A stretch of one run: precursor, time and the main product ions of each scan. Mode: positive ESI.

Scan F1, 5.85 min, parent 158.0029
78.997=8.8 / 90.948=5.3 / 97.008=40.3 / 106.992=41.2 / 125.003=100.0 / 125.961=6.9 / 128.951=27.6 / 135.945=12.8 / 146.961=18.5 / 153.956=9.9

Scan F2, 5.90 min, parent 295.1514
90.977=28.0 / 158.963=7.2 / 161.096=7.7 / 166.122=7.4 / 218.118=7.9 / 249.112=7.1 / 249.148=8.2 / 277.144=21.2 / 278.140=9.6 / 295.151=100.0

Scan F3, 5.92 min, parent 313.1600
107.086=4.1 / 110.121=4.0 / 138.993=4.2 / 191.107=4.7 / 205.123=4.4 / 207.138=4.8 / 297.134=6.8 / 313.162=100.0

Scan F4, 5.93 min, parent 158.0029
78.997=9.3 / 90.977=6.5 / 97.008=42.9 / 106.992=42.3 / 125.003=100.0 / 125.961=7.3 / 128.951=29.2 / 135.945=14.1 / 146.961=19.9 / 153.956=11.7

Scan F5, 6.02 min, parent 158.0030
78.997=8.5 / 90.948=6.9 / 97.008=41.3 / 106.992=42.9 / 125.003=100.0 / 125.961=6.8 / 128.951=27.2 / 135.945=14.0 / 146.961=18.6 / 153.956=9.5

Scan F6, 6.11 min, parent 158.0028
78.997=8.9 / 90.948=5.8 / 97.008=37.7 / 106.992=37.6 / 125.003=100.0 / 125.961=6.7 / 128.951=27.7 / 135.945=14.9 / 146.961=19.3 / 153.956=11.3

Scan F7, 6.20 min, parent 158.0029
78.997=9.7 / 90.977=6.1 / 97.008=41.9 / 106.992=42.7 / 125.003=100.0 / 125.961=7.5 / 128.951=29.8 / 135.945=15.1 / 146.961=18.7 / 153.956=9.3

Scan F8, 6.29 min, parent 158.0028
78.997=7.2 / 90.977=6.0 / 97.008=39.1 / 106.992=41.4 / 125.003=100.0 / 125.961=7.3 / 128.951=24.8 / 135.945=12.8 / 146.961=18.9 / 153.956=8.7

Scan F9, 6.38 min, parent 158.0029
78.997=9.4 / 90.977=6.7 / 97.008=45.1 / 106.992=43.8 / 125.002=100.0 / 125.961=6.8 / 128.951=27.1 / 135.945=13.5 / 146.961=20.7 / 153.956=11.1

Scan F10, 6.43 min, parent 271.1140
95.085=5.8 / 107.085=3.4 / 121.064=3.4 / 135.002=3.4 / 135.079=3.4 / 148.086=4.8 / 225.110=5.7 / 230.140=11.3 / 254.249=5.0 / 271.115=100.0

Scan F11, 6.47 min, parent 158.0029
78.997=8.5 / 90.977=8.2 / 97.008=41.3 / 106.992=41.3 / 125.003=100.0 / 125.961=6.8 / 128.951=27.1 / 135.945=12.7 / 146.961=17.8 / 153.956=9.9

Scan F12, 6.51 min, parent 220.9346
90.977=100.0 / 91.054=14.6 / 119.049=45.1 / 135.044=12.9 / 161.096=3.7 / 163.039=27.9 / 163.075=13.1 / 174.985=35.3 / 178.123=40.6 / 198.001=17.2

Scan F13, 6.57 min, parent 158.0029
78.997=8.2 / 90.977=8.1 / 97.008=42.8 / 106.992=43.9 / 125.003=100.0 / 125.961=6.6 / 128.951=27.7 / 135.945=13.2 / 146.961=19.1 / 153.956=11.0

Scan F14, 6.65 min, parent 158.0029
78.997=8.4 / 90.948=6.2 / 90.977=9.5 / 97.008=43.7 / 106.992=43.2 / 125.003=100.0 / 128.951=27.3 / 135.945=15.0 / 146.961=19.9 / 153.956=11.0

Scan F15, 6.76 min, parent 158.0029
78.997=10.2 / 90.977=9.0 / 97.008=41.9 / 106.992=41.7 / 125.003=100.0 / 125.961=6.0 / 128.951=26.6 / 135.945=13.8 / 146.961=18.9 / 153.956=9.2

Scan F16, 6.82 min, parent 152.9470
89.002=81.9 / 89.013=41.6 / 98.018=100.0 / 102.022=24.9 / 107.001=32.8 / 111.081=25.6 / 112.967=33.9 / 127.050=29.4 / 130.017=73.8

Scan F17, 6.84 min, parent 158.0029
78.997=9.3 / 90.977=8.9 / 97.008=43.7 / 106.992=43.1 / 125.003=100.0 / 125.961=6.6 / 128.951=27.9 / 135.945=14.8 / 146.961=19.5 / 153.956=10.8

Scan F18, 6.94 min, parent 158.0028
78.997=9.5 / 90.977=9.4 / 97.008=42.7 / 106.992=40.2 / 125.003=100.0 / 125.961=7.2 / 128.951=26.2 / 135.945=14.3 / 146.961=19.2 / 153.956=11.0

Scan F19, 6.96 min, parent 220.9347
90.977=100.0 / 91.054=12.6 / 119.049=36.4 / 135.044=12.7 / 163.039=26.4 / 163.076=8.2 / 174.985=36.2 / 175.113=2.5 / 178.123=38.7 / 198.001=16.2

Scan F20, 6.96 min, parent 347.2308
80.948=3.2 / 93.070=2.7 / 107.086=2.1 / 157.101=2.0 / 185.132=2.0 / 210.954=2.4 / 301.174=2.4 / 311.159=2.0 / 330.181=1.9 / 347.231=100.0

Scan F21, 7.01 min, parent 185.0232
79.021=10.8 / 84.960=100.0 / 93.037=11.6 / 102.970=25.7 / 116.972=6.7 / 117.980=13.4 / 120.980=7.2 / 143.997=17.7 / 162.008=18.4 / 163.115=25.2

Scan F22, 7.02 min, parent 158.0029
78.997=8.3 / 90.977=9.0 / 97.008=38.9 / 106.992=42.1 / 125.003=100.0 / 125.961=7.7 / 128.951=27.9 / 135.945=14.5 / 146.961=21.3 / 153.956=10.3

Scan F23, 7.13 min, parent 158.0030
78.997=9.6 / 90.977=12.1 / 97.008=43.4 / 106.992=46.1 / 125.003=100.0 / 125.961=7.1 / 128.951=28.8 / 135.945=13.9 / 146.961=20.1 / 153.956=11.9

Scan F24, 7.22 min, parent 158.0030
78.997=8.2 / 90.977=10.2 / 97.008=44.1 / 106.992=44.4 / 125.003=100.0 / 125.961=6.8 / 128.951=29.0 / 135.945=12.5 / 146.961=17.1 / 153.956=10.7

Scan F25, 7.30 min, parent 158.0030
78.997=9.3 / 90.977=11.0 / 97.008=40.8 / 106.992=44.0 / 125.003=100.0 / 125.961=7.8 / 128.951=29.2 / 135.945=13.8 / 146.961=19.8 / 153.956=9.9

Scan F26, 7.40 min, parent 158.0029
78.997=9.2 / 90.977=12.0 / 97.008=44.8 / 106.992=42.8 / 125.003=100.0 / 125.961=7.9 / 128.951=32.2 / 135.946=14.3 / 146.962=23.1 / 153.956=10.9

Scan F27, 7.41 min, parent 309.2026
90.011=1.9 / 90.977=1.7 / 157.160=2.0 / 184.944=2.5 / 232.735=1.8 / 286.924=10.4 / 309.203=100.0

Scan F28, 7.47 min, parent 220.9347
84.960=2.4 / 90.977=100.0 / 91.054=16.4 / 119.049=47.9 / 135.044=15.1 / 163.039=28.8 / 163.075=12.3 / 174.985=27.9 / 178.123=48.3 / 198.001=18.1

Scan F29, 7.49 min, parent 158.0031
78.997=7.8 / 90.977=14.5 / 97.008=42.7 / 106.992=41.1 / 125.003=100.0 / 125.961=7.3 / 128.951=26.9 / 135.945=14.7 / 146.961=20.3 / 153.956=10.0

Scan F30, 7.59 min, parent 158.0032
78.997=10.1 / 90.948=6.9 / 90.977=15.0 / 97.008=41.4 / 106.992=43.9 / 125.003=100.0 / 128.951=33.4 / 135.945=13.1 / 146.961=20.2 / 153.956=12.5

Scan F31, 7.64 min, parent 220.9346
90.977=100.0 / 91.054=13.6 / 119.049=46.3 / 135.044=14.6 / 163.039=27.9 / 163.076=10.6 / 174.985=30.9 / 175.986=2.2 / 178.123=45.8 / 198.001=16.2

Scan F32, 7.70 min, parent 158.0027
78.997=9.4 / 90.948=7.2 / 90.977=15.0 / 97.008=46.7 / 106.992=42.5 / 125.003=100.0 / 128.951=26.0 / 135.945=14.7 / 146.961=22.2 / 153.956=10.6

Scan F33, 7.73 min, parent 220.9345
90.977=100.0 / 91.054=12.3 / 119.049=39.3 / 135.044=10.0 / 163.039=22.9 / 163.075=9.2 / 174.985=27.8 / 178.123=41.7 / 181.123=3.5 / 198.001=11.5

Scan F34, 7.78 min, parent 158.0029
78.997=10.3 / 90.977=16.1 / 97.008=43.5 / 106.992=49.3 / 125.003=100.0 / 125.961=7.5 / 128.951=31.3 / 135.945=15.2 / 146.961=22.4 / 153.956=10.5

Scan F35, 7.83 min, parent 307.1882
90.977=6.5 / 101.068=3.9 / 109.065=5.2 / 119.972=4.0 / 177.068=3.9 / 220.906=7.4 / 289.179=6.4 / 294.713=5.3 / 307.188=100.0

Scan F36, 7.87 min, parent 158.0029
78.997=8.5 / 90.948=5.5 / 90.977=17.2 / 97.008=43.7 / 106.992=43.2 / 125.003=100.0 / 128.951=32.0 / 135.945=15.4 / 146.961=21.6 / 153.956=11.7

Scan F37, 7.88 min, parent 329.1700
90.977=40.2 / 124.087=25.9 / 165.114=31.4 / 166.097=4.9 / 207.125=43.0 / 220.935=27.5 / 237.907=4.0 / 249.186=4.3 / 316.312=3.8 / 329.172=100.0

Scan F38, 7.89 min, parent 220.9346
90.977=100.0 / 91.054=13.3 / 119.049=44.8 / 135.044=14.7 / 163.039=26.2 / 163.075=7.7 / 174.985=31.6 / 178.123=50.8 / 181.122=33.3 / 198.002=14.1

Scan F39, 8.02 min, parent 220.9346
90.977=100.0 / 91.054=13.3 / 119.049=46.8 / 135.044=11.4 / 156.974=2.3 / 163.039=25.3 / 163.076=7.2 / 174.985=32.2 / 178.123=47.6 / 198.001=14.5

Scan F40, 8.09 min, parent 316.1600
149.847=5.4 / 183.864=5.7 / 211.111=8.2 / 257.153=7.0 / 280.188=100.0 / 281.189=27.0 / 284.140=9.5 / 299.164=12.7 / 316.164=31.7

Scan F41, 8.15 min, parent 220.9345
90.977=100.0 / 91.054=10.8 / 119.049=39.8 / 135.044=14.6 / 163.039=26.5 / 163.075=7.2 / 174.985=28.2 / 175.110=2.6 / 178.123=45.4 / 198.000=10.4

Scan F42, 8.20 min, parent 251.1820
80.948=19.4 / 104.107=6.3 / 139.897=2.6 / 233.154=3.9 / 245.062=3.3 / 251.182=100.0

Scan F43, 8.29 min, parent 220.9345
90.977=100.0 / 91.054=13.5 / 119.049=44.6 / 135.045=12.0 / 161.096=2.3 / 163.039=27.1 / 163.075=7.9 / 174.985=24.2 / 178.123=47.2 / 198.001=11.0

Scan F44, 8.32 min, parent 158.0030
78.997=11.0 / 90.977=22.9 / 97.008=44.1 / 102.091=29.8 / 106.992=44.2 / 125.003=100.0 / 128.951=30.2 / 135.945=14.8 / 146.961=19.5 / 153.956=12.0

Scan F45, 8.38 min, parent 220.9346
90.977=100.0 / 91.054=14.5 / 119.049=41.4 / 135.044=13.7 / 145.064=2.0 / 163.039=29.4 / 163.075=9.1 / 174.985=28.3 / 178.123=45.0 / 198.002=11.1

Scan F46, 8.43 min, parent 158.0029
78.997=9.7 / 90.977=21.5 / 97.008=42.3 / 102.091=26.5 / 106.992=45.0 / 125.003=100.0 / 128.951=27.9 / 135.945=13.3 / 146.961=23.6 / 153.956=11.1

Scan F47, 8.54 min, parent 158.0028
78.997=8.7 / 90.977=19.7 / 97.008=40.9 / 102.091=22.9 / 106.992=44.3 / 125.003=100.0 / 128.951=29.3 / 135.945=12.5 / 146.961=19.8 / 153.956=11.7

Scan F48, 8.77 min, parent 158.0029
78.997=10.0 / 90.977=28.2 / 97.008=43.2 / 102.091=21.0 / 106.992=40.4 / 125.003=100.0 / 128.951=31.0 / 135.945=14.7 / 146.961=21.6 / 153.956=12.9

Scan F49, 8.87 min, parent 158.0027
78.997=9.3 / 90.977=26.1 / 97.008=40.4 / 102.091=18.3 / 106.992=39.7 / 125.003=100.0 / 128.951=27.1 / 135.945=15.0 / 146.961=21.5 / 153.956=10.9

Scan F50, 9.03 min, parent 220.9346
90.977=100.0 / 91.054=14.6 / 119.049=39.7 / 119.085=2.4 / 135.044=15.9 / 163.039=28.2 / 163.075=7.0 / 174.985=23.9 / 178.123=46.2 / 198.001=9.0

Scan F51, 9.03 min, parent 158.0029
78.997=8.2 / 90.977=31.3 / 97.008=42.4 / 102.091=23.2 / 106.992=42.8 / 125.003=100.0 / 128.951=29.0 / 135.945=18.2 / 146.962=21.3 / 153.956=10.8

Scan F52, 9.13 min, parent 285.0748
80.948=2.7 / 90.977=2.0 / 233.297=1.8 / 237.282=2.0 / 240.233=6.5 / 242.056=2.1 / 267.195=2.4 / 270.051=6.1 / 271.054=1.9 / 285.075=100.0

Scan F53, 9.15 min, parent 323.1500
86.056=3.2 / 87.044=26.6 / 90.977=4.2 / 232.929=6.2 / 250.940=4.4 / 282.276=5.4 / 323.146=100.0

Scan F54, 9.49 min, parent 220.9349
75.046=2.8 / 90.977=100.0 / 91.054=22.1 / 119.049=49.8 / 135.044=18.0 / 145.065=5.6 / 163.039=41.8 / 163.075=13.5 / 174.985=18.8 / 178.123=60.4

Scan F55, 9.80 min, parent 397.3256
140.129=2.3 / 252.084=2.4 / 304.260=3.1 / 334.271=5.2 / 357.207=3.9 / 379.314=100.0 / 380.316=43.2 / 397.324=29.7

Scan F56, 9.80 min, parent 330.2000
90.977=8.4 / 98.985=18.2 / 124.087=74.6 / 148.087=8.2 / 165.114=55.0 / 166.097=15.4 / 171.014=21.3 / 207.124=100.0 / 208.127=8.8 / 269.268=13.9

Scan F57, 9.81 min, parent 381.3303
76.898=2.5 / 87.044=51.3 / 129.048=22.1 / 145.043=18.1 / 179.984=2.6 / 191.106=3.3 / 331.676=3.0 / 341.208=3.8 / 363.317=5.1 / 381.330=100.0

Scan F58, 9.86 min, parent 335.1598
90.977=16.6 / 95.085=2.7 / 124.076=2.4 / 158.963=5.3 / 187.133=2.6 / 213.113=5.9 / 226.951=3.2 / 335.162=100.0

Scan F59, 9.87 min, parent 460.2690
107.086=4.5 / 119.086=100.0 / 120.089=14.1 / 129.054=2.9 / 133.065=2.5 / 135.080=23.5 / 155.006=1.8 / 161.950=1.8 / 212.117=2.0 / 281.138=2.6

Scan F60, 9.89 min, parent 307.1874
90.977=17.4 / 109.101=3.6 / 123.080=3.1 / 136.834=2.8 / 149.095=3.4 / 192.889=3.2 / 215.899=3.1 / 220.906=4.7 / 221.956=2.8 / 307.187=100.0

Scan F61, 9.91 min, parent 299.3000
83.086=2.2 / 89.060=1.9 / 95.086=2.8 / 100.076=8.5 / 109.101=2.2 / 119.085=3.1 / 162.998=2.2 / 258.279=2.2 / 282.279=100.0 / 283.282=27.9

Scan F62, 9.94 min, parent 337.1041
91.054=1.8 / 95.085=0.6 / 184.889=0.9 / 263.142=0.5 / 296.151=2.9 / 299.061=0.6 / 337.104=100.0

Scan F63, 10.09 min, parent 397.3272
89.060=3.1 / 159.171=1.8 / 161.893=1.7 / 262.082=1.9 / 357.147=36.8 / 379.314=100.0 / 380.316=43.3 / 397.325=19.5

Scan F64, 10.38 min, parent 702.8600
89.060=1.5 / 90.977=35.5 / 158.964=55.8 / 226.952=100.0 / 227.955=2.9 / 294.938=5.9 / 359.854=1.4 / 362.926=26.5 / 430.914=5.7

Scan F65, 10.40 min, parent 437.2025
80.948=4.8 / 89.060=3.0 / 89.952=2.0 / 90.977=3.4 / 97.101=2.4 / 143.976=2.5 / 216.923=5.7 / 248.966=2.8 / 249.266=2.8 / 437.200=100.0

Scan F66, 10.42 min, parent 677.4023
116.053=20.3 / 172.115=21.3 / 184.073=7.2 / 184.889=2.8 / 200.952=9.7 / 204.088=10.2 / 252.876=3.4 / 631.403=12.2 / 632.407=6.7 / 677.408=100.0

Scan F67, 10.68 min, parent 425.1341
89.060=3.8 / 90.977=1.5 / 95.016=3.6 / 133.086=1.4 / 357.147=100.0 / 358.151=28.5 / 380.310=1.5 / 390.458=1.1

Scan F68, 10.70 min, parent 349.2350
89.060=10.2 / 90.977=5.3 / 133.086=3.0 / 151.097=1.9 / 210.110=5.6 / 212.850=1.4 / 227.201=1.6 / 349.235=100.0

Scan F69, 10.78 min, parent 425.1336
207.063=10.0 / 281.135=29.0 / 282.139=5.1 / 309.130=7.2 / 327.141=4.1 / 357.147=5.9 / 365.193=100.0 / 366.197=26.0 / 369.152=5.2 / 383.203=2.6

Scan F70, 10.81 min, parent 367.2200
90.977=34.6 / 95.085=6.3 / 109.065=2.2 / 121.101=2.4 / 158.964=7.7 / 162.998=26.7 / 230.985=3.9 / 307.202=2.0 / 327.229=100.0 / 367.224=87.2

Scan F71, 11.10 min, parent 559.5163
90.977=1.5 / 109.101=1.1 / 129.988=1.5 / 135.004=1.0 / 357.146=1.4 / 390.671=0.9 / 559.517=100.0

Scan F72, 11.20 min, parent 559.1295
82.945=4.0 / 90.977=14.4 / 135.003=2.8 / 158.965=10.3 / 218.920=11.1 / 226.952=12.8 / 421.768=2.2 / 559.133=100.0

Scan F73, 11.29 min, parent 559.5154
90.977=2.9 / 101.071=1.0 / 133.085=0.9 / 135.003=1.0 / 218.920=0.7 / 226.954=0.9 / 357.149=1.1 / 369.286=0.8 / 559.517=100.0

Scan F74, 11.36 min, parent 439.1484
82.945=3.2 / 87.044=18.4 / 90.977=3.0 / 107.967=2.7 / 116.053=5.9 / 172.116=7.8 / 173.118=2.9 / 371.163=100.0 / 372.167=30.0 / 399.212=13.5

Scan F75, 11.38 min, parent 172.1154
100.112=6.6 / 113.034=1.4 / 116.053=9.3 / 128.143=4.3 / 130.061=100.0 / 130.159=3.1 / 131.065=3.7 / 131.081=1.2 / 131.163=2.3 / 172.112=4.1

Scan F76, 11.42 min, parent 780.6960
87.044=12.0 / 91.926=0.8 / 138.842=0.9 / 140.907=0.8 / 226.952=1.3 / 259.823=0.8 / 499.424=42.0 / 500.426=16.7 / 749.450=0.8 / 780.695=100.0

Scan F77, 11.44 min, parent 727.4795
89.060=2.4 / 90.977=2.8 / 116.080=1.9 / 371.163=18.7 / 439.147=2.5 / 681.422=2.5 / 686.440=23.2 / 687.448=4.5 / 727.481=100.0

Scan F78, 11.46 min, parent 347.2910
89.060=4.1 / 133.004=3.7 / 136.059=3.0 / 236.756=3.5 / 291.777=4.4 / 347.292=100.0

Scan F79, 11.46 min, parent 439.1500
82.945=5.1 / 87.044=33.8 / 89.059=1.4 / 90.977=7.5 / 107.967=2.7 / 218.921=2.4 / 357.147=2.3 / 371.163=100.0 / 372.167=27.2 / 399.212=12.1

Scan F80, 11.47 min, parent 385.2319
80.948=21.9 / 86.899=4.3 / 90.977=11.3 / 91.926=7.7 / 107.967=100.0 / 151.854=4.5 / 181.951=5.6 / 324.325=9.4

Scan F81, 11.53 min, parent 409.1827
86.097=1.2 / 89.042=3.7 / 116.053=79.4 / 117.057=3.8 / 128.144=2.6 / 130.069=1.4 / 172.116=100.0 / 173.119=12.1 / 204.088=21.3 / 205.090=3.4

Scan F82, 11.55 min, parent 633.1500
90.977=48.0 / 107.967=7.6 / 158.964=39.4 / 226.952=66.1 / 243.941=5.2 / 261.193=4.0 / 362.928=3.8 / 371.164=13.8 / 394.141=4.0 / 633.151=100.0

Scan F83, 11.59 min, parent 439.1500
82.945=8.7 / 87.044=34.7 / 90.977=6.6 / 107.967=2.3 / 158.965=2.6 / 218.920=4.8 / 357.148=2.5 / 371.163=100.0 / 372.166=32.8 / 399.202=12.2

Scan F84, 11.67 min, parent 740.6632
87.044=15.8 / 90.977=11.9 / 129.988=7.5 / 226.951=12.6 / 265.962=12.1 / 457.376=27.8 / 458.382=8.9 / 459.394=26.1 / 460.395=10.2 / 740.664=100.0

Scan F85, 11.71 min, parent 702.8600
87.044=4.1 / 90.977=37.9 / 117.091=1.1 / 158.964=52.9 / 226.952=100.0 / 227.955=3.2 / 294.939=4.4 / 362.926=17.8 / 430.914=6.0

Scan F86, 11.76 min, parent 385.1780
80.948=6.5 / 90.977=4.4 / 91.925=4.5 / 104.008=3.9 / 107.967=25.7 / 147.013=3.9 / 181.950=6.8 / 208.084=4.2 / 345.127=4.3 / 385.179=100.0

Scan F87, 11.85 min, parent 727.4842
89.060=5.5 / 90.977=5.5 / 184.890=4.9 / 226.951=6.1 / 252.877=6.8 / 320.867=11.2 / 439.144=3.8 / 686.442=17.2 / 687.444=4.9 / 727.481=100.0

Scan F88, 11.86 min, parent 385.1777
90.977=4.8 / 107.967=21.3 / 181.950=7.4 / 324.325=5.2 / 385.179=100.0

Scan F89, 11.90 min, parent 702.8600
87.044=2.8 / 90.977=38.3 / 158.964=57.4 / 226.952=100.0 / 227.956=4.6 / 294.939=5.0 / 362.927=18.6 / 430.914=5.7 / 669.430=4.4 / 669.929=2.9

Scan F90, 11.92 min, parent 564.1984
209.117=24.4 / 210.121=11.0 / 237.113=17.3 / 238.116=10.7 / 281.295=33.2 / 282.279=95.8 / 299.305=26.2 / 309.326=32.3 / 310.310=100.0 / 327.337=21.2

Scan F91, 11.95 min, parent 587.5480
80.948=1.6 / 87.044=8.3 / 90.977=2.6 / 158.964=1.5 / 162.997=1.5 / 216.922=2.0 / 283.264=1.5 / 385.179=2.9 / 565.383=1.5 / 587.549=100.0

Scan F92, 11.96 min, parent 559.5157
439.341=1.1 / 559.518=100.0

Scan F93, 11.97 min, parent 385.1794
90.977=12.3 / 98.984=6.5 / 107.967=28.5 / 147.013=6.3 / 164.896=5.3 / 181.948=7.0 / 319.301=7.3 / 324.325=12.0 / 385.181=100.0

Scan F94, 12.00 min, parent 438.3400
89.060=4.3 / 90.977=12.5 / 107.967=3.9 / 216.924=5.5 / 226.952=2.7 / 239.148=2.9 / 357.148=20.7 / 361.786=2.7 / 371.163=100.0 / 438.338=29.7

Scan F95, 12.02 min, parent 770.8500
90.977=33.0 / 91.926=1.4 / 158.964=46.3 / 226.952=100.0 / 227.956=4.5 / 294.938=4.5 / 362.927=22.3 / 363.932=1.3 / 430.915=10.5

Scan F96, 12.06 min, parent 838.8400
87.044=5.7 / 90.977=27.5 / 158.964=42.5 / 226.952=100.0 / 227.955=5.1 / 294.939=4.9 / 362.927=25.8 / 430.913=19.1 / 431.917=3.3 / 583.253=1.6

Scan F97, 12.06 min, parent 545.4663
90.977=13.8 / 158.964=4.4 / 504.379=2.8 / 513.435=4.9 / 545.466=100.0

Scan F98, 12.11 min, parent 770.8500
90.977=43.2 / 91.925=1.2 / 158.964=56.6 / 159.968=1.0 / 226.952=100.0 / 227.955=4.7 / 294.940=4.1 / 362.927=23.9 / 430.914=12.6

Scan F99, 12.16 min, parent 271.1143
124.087=4.5 / 135.003=60.0 / 148.087=2.7 / 162.998=17.4 / 184.889=4.0 / 225.110=3.7 / 230.140=53.9 / 231.124=20.5 / 254.247=14.5 / 271.115=100.0

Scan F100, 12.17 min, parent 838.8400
87.044=5.8 / 90.977=30.5 / 158.964=44.2 / 226.952=100.0 / 227.955=4.1 / 294.938=5.7 / 362.926=27.8 / 430.913=19.0 / 498.900=2.7 / 583.256=5.3

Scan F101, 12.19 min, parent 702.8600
87.044=3.1 / 90.977=34.7 / 158.964=52.5 / 226.952=100.0 / 227.955=4.5 / 294.939=5.3 / 362.927=18.3 / 363.931=1.6 / 430.915=5.2 / 673.288=1.4

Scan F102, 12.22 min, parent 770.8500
90.977=38.3 / 158.964=47.7 / 226.952=100.0 / 227.955=4.3 / 294.938=3.9 / 362.927=24.5 / 363.931=1.2 / 430.914=9.7

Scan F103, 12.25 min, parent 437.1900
80.948=13.0 / 87.977=4.0 / 90.977=16.4 / 104.009=3.8 / 107.967=11.8 / 147.015=5.4 / 158.964=9.5 / 216.923=11.8 / 233.026=5.5 / 437.193=100.0

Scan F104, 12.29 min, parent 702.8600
87.044=2.2 / 90.977=35.3 / 158.964=50.5 / 159.967=1.3 / 226.952=100.0 / 227.955=5.4 / 294.938=5.4 / 362.927=19.8 / 363.930=1.6 / 430.912=4.4

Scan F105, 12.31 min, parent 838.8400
87.044=5.0 / 90.977=27.1 / 158.964=45.5 / 226.952=100.0 / 227.956=4.6 / 294.938=5.0 / 362.927=27.7 / 430.914=18.1 / 498.901=2.9 / 583.252=4.0

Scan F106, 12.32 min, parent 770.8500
90.977=36.0 / 158.964=47.5 / 226.952=100.0 / 227.956=4.0 / 294.938=3.9 / 362.927=20.7 / 363.930=2.1 / 430.914=10.5 / 673.288=1.1

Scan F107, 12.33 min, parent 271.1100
124.087=4.4 / 135.003=100.0 / 148.087=12.4 / 149.072=4.6 / 162.998=34.6 / 225.110=5.0 / 230.140=78.0 / 231.125=27.2 / 254.141=4.0 / 254.248=18.2

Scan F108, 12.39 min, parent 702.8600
87.044=2.3 / 90.977=40.2 / 158.964=55.6 / 159.967=2.1 / 226.952=100.0 / 227.955=4.1 / 294.938=5.6 / 362.927=19.4 / 363.929=1.7 / 430.913=5.1

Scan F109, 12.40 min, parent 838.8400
87.044=3.7 / 90.977=26.0 / 158.964=40.6 / 226.952=100.0 / 227.955=4.9 / 294.939=5.4 / 362.927=24.3 / 363.928=1.7 / 430.914=17.2 / 583.250=3.3

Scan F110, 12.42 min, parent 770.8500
90.977=36.4 / 158.964=50.0 / 226.952=100.0 / 227.956=4.7 / 294.938=4.3 / 362.927=25.4 / 363.930=1.8 / 430.914=11.1

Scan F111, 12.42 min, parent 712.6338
90.977=3.5 / 306.004=2.4 / 431.362=27.9 / 432.367=7.0 / 440.409=3.0 / 457.377=21.5 / 458.378=4.3 / 513.939=2.6 / 710.740=2.4 / 712.634=100.0

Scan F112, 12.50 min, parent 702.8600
87.044=3.4 / 90.977=41.8 / 158.964=53.7 / 159.968=1.6 / 226.952=100.0 / 227.955=4.4 / 294.939=5.1 / 362.927=20.4 / 430.914=5.2

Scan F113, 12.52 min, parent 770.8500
89.060=1.8 / 90.977=34.6 / 158.964=50.7 / 159.968=1.5 / 226.952=100.0 / 227.954=3.3 / 294.938=3.8 / 362.927=20.2 / 363.929=1.6 / 430.914=10.4

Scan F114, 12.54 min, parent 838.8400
87.044=3.7 / 90.977=26.9 / 158.964=43.8 / 226.952=100.0 / 227.955=3.8 / 294.938=4.8 / 362.926=24.6 / 430.913=18.2 / 498.901=2.2 / 583.251=2.7

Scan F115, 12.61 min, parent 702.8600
87.044=3.6 / 90.977=37.7 / 158.964=48.4 / 226.952=100.0 / 227.955=3.9 / 294.938=5.1 / 362.927=20.1 / 430.913=4.7

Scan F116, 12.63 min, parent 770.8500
90.977=34.2 / 158.964=49.1 / 159.968=1.6 / 226.952=100.0 / 227.956=4.1 / 294.938=4.6 / 362.926=20.7 / 363.931=1.7 / 430.914=9.9

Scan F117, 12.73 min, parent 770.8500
90.977=32.1 / 109.076=2.9 / 110.071=1.9 / 158.964=47.1 / 226.952=100.0 / 227.955=4.8 / 294.938=4.1 / 362.927=24.0 / 363.930=2.0 / 430.914=11.6

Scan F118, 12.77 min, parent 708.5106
383.141=29.5 / 439.203=57.8 / 495.266=100.0 / 496.269=38.5 / 551.328=52.5 / 552.331=25.3 / 607.391=55.8 / 608.395=31.1 / 663.454=39.3 / 664.457=26.6

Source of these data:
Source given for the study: environmental samples
Mass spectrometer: Q Exactive
Preparation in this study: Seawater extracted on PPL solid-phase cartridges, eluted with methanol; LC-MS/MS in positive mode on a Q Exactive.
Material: seawater dissolved organic matter
Extract: PPL solid-phase extraction
Method: positive mode
Data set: Marine DOM Hawaii K-Bay Survey
